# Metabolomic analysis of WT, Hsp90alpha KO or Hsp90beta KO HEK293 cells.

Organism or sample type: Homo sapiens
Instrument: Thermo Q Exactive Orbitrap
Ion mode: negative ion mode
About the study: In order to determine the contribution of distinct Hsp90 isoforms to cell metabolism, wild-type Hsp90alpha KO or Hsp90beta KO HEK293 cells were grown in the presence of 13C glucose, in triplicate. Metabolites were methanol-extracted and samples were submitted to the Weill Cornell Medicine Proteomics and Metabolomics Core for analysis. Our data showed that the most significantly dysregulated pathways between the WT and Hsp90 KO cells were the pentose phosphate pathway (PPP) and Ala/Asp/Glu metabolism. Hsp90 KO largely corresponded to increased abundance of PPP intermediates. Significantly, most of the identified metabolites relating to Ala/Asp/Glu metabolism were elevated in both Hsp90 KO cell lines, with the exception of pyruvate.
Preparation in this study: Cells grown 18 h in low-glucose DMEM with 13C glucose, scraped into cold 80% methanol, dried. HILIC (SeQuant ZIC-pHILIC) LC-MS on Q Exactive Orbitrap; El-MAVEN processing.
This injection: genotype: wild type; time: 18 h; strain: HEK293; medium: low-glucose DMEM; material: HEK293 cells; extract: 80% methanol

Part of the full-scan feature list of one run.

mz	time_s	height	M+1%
96.970	796	1.2e7	-
130.087	797	9.3e5	-
134.047	798	6.7e5	9
402.995	804	6.4e6	13
408.012	804	5.6e6	10
406.005	804	1.6e6	-
500.972	804	8.4e5	14
407.008	804	7.6e5	-
138.020	806	4.4e6	-
112.986	807	2.2e6	-
175.036	808	2.9e6	-
273.013	810	5.6e5	10
175.036	812	3.3e6	10
89.024	812	3.0e6	-
132.030	812	1.0e6	8
138.020	813	4.3e6	-
155.002	813	4.4e5	-
338.067	815	8.8e5	-
275.010	817	5.7e5	-
306.067	819	5.7e5	26
305.069	820	8.4e6	25
611.150	820	7.1e6	25
402.011	820	1.6e6	10
407.028	820	4.9e5	10
709.131	822	9.3e5	25
246.062	825	1.4e6	15
138.020	829	4.2e6	-
187.996	829	2.2e6	-
184.986	829	1.3e6	7
285.973	829	4.5e5	-
138.020	836	4.3e6	-
195.008	836	1.5e6	4
492.087	837	5.7e5	13
303.083	841	8.7e6	12
401.060	841	6.4e6	12
285.073	841	1.3e6	13
275.089	841	5.1e5	12
138.020	846	4.2e6	-
131.083	847	4.1e5	-
314.905	848	4.8e5	-
261.073	850	3.6e6	11
138.020	851	4.3e6	-
128.035	851	4.0e6	-
216.928	851	6.7e5	-
168.981	852	2.5e6	-
177.040	852	1.7e6	-
354.061	855	4.5e5	13
247.057	856	1.9e6	9
112.986	857	2.1e6	-
401.050	857	6.4e5	13
194.937	860	1.5e6	-
169.985	860	6.7e5	-
166.975	860	4.1e5	7
138.020	864	4.3e6	-
267.953	864	1.4e6	-
264.942	864	8.8e5	8
216.909	864	5.7e5	-
442.017	864	5.0e5	15
194.927	865	1.3e7	0
96.960	865	5.2e6	-
281.037	867	5.1e5	-
402.995	869	7.6e5	13
482.961	870	3.3e6	14
487.978	870	3.0e6	11
485.971	870	8.1e5	52
408.012	870	6.9e5	11
177.040	878	1.7e6	-
155.002	881	4.8e5	-
481.977	884	1.0e6	13
138.020	888	4.4e6	-
128.035	888	3.9e6	-
112.986	889	2.2e6	-
191.020	892	3.0e7	11
111.009	892	8.0e5	-
195.033	892	6.4e5	-
338.989	894	1.1e6	9
345.009	897	2.2e6	-
341.999	897	6.5e5	-
177.040	898	1.8e6	-
173.009	898	1.6e6	10
129.019	898	7.8e5	18
138.020	904	4.5e6	-
145.098	906	5.1e6	-
128.035	906	3.7e6	-
155.002	909	4.4e5	-
138.020	911	4.4e6	-
145.098	912	7.8e6	7
128.035	912	3.7e6	-
216.928	912	5.9e5	-
265.057	913	4.1e5	-
422.088	914	1.1e6	18
304.079	916	9.6e5	11
155.002	922	4.5e5	-
89.024	923	2.9e6	-
138.020	925	4.4e6	-
173.104	926	1.9e6	-
521.983	927	5.5e5	-
177.040	928	1.8e6	-
138.020	930	4.4e6	-
89.024	936	2.8e6	-
173.104	937	5.8e6	7
177.040	937	1.8e6	-
271.081	941	5.4e5	-
155.002	945	4.7e5	-
579.030	949	4.1e5	19
138.020	951	4.5e6	-
128.035	951	3.5e6	-
112.986	951	2.2e6	-
248.023	958	2.3e6	11
204.034	958	7.7e5	11
155.002	969	4.5e5	-
121.030	971	7.5e5	-
128.035	973	3.4e6	-
155.002	977	4.6e5	-
155.002	988	4.5e5	-
155.002	991	4.6e5	-
128.035	995	3.3e6	-
194.906	1006	6.1e5	-
178.973	1008	1.0e6	-
116.929	1010	2.0e6	-
155.002	1012	4.6e5	-
128.035	1020	3.4e6	-
89.024	1020	2.7e6	-
179.014	1020	8.4e5	-
418.040	1023	6.0e5	16
320.062	1024	1.8e7	13
138.020	1024	4.6e6	7
302.052	1024	4.2e6	13
342.044	1024	1.8e6	12
419.988	1024	1.6e6	20
87.009	1025	7.2e5	-
440.022	1025	4.8e5	15
663.120	1025	4.8e5	35
121.030	1026	8.5e5	-
115.040	1039	8.2e5	-
138.020	1042	4.6e6	-
89.025	1043	2.6e6	-
124.040	1044	5.5e5	-
89.024	1046	2.7e6	-
112.986	1046	2.2e6	-
221.025	1048	1.1e6	7
141.017	1049	4.9e6	-
177.040	1049	2.0e6	-
179.014	1049	9.0e5	-
127.015	1049	5.4e5	-
260.976	1049	3.9e5	6
141.017	1166	5.3e5	4
96.970	1173	5.6e5	-
98.025	1173	4.9e5	-
75.009	1173	4.2e5	2
119.035	1173	4.1e5	4
83.025	1173	4.1e5	4
141.017	1175	4.3e5	-
119.035	1188	4.8e5	-
83.025	1193	6.0e5	-
75.009	1195	1.8e6	2
85.004	1195	7.3e5	-
119.035	1195	6.0e5	4
98.025	1196	2.3e6	-
106.041	1196	8.4e5	6
109.041	1196	5.6e5	-
133.014	1200	4.0e5	-
126.965	1201	1.1e6	-
145.963	1201	4.7e5	-
90.010	1203	4.5e5	4
83.025	1205	2.7e6	3
98.025	1205	2.5e6	5
75.009	1205	2.1e6	-
103.015	1205	6.2e5	-
109.041	1205	5.2e5	6
85.004	1207	1.5e6	2
117.019	1207	1.2e6	-
106.041	1207	8.9e5	-
92.025	1207	6.9e5	5
97.041	1207	5.8e5	-
72.993	1207	5.5e5	-
99.020	1207	5.2e5	-
119.035	1207	5.1e5	-
113.036	1207	4.7e5	5
102.020	1207	4.7e5	-
84.009	1207	4.5e5	4
114.020	1207	4.5e5	6
95.025	1207	4.3e5	4
111.020	1207	4.3e5	-
107.025	1207	4.2e5	6
